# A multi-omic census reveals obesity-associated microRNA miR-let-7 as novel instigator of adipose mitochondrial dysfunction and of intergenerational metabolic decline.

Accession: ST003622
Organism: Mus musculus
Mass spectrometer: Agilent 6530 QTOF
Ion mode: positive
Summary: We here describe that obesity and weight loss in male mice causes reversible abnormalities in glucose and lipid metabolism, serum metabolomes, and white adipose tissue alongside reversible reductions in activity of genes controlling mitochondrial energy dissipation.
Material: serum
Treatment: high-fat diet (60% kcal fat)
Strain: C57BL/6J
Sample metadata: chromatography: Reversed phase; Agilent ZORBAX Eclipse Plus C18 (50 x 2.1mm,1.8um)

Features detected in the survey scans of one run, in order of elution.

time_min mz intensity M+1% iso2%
0.88 272.944 2.1e3 - -
0.88 958.772 8.6e2 - -
0.88 1048.762 3.2e3 - -
0.88 310.915 3.1e3 - -
0.88 463.026 2.2e3 - -
0.88 599.000 2.0e3 - -
0.88 177.061 2.0e3 - -
0.88 656.808 1.8e3 - -
0.88 666.988 1.7e3 - -
0.88 777.817 1.3e3 - -
0.88 734.966 1.2e3 - -
0.88 876.898 1.2e3 - -
0.88 192.081 1.1e3 - -
0.89 106.951 4.1e3 - -
0.89 259.065 3.9e3 - -
0.89 514.876 3.1e3 - -
0.89 122.925 1.3e3 - -
0.89 244.925 1.2e3 - -
0.89 170.098 9.0e2 - -
0.89 354.894 2.8e3 - -
0.89 343.027 6.8e2 - -
0.90 410.855 3.9e3 - -
0.90 284.911 3.8e3 - -
0.90 412.852 3.4e3 - -
0.90 478.844 2.9e3 - -
0.90 536.801 2.0e3 - -
0.90 286.909 1.5e3 - -
0.90 353.131 1.0e3 - -
0.91 342.869 4.3e3 - -
0.91 274.881 3.7e3 - -
0.91 402.826 2.7e3 - -
0.91 400.827 2.7e3 - -
0.91 148.934 2.6e3 - -
0.91 344.865 2.4e3 - -
0.91 538.800 2.0e3 - -
0.91 460.782 1.7e3 - -
0.91 528.770 1.6e3 - -
0.91 530.766 1.1e3 - -
0.91 150.933 9.7e2 - -
0.91 332.841 2.1e3 - -
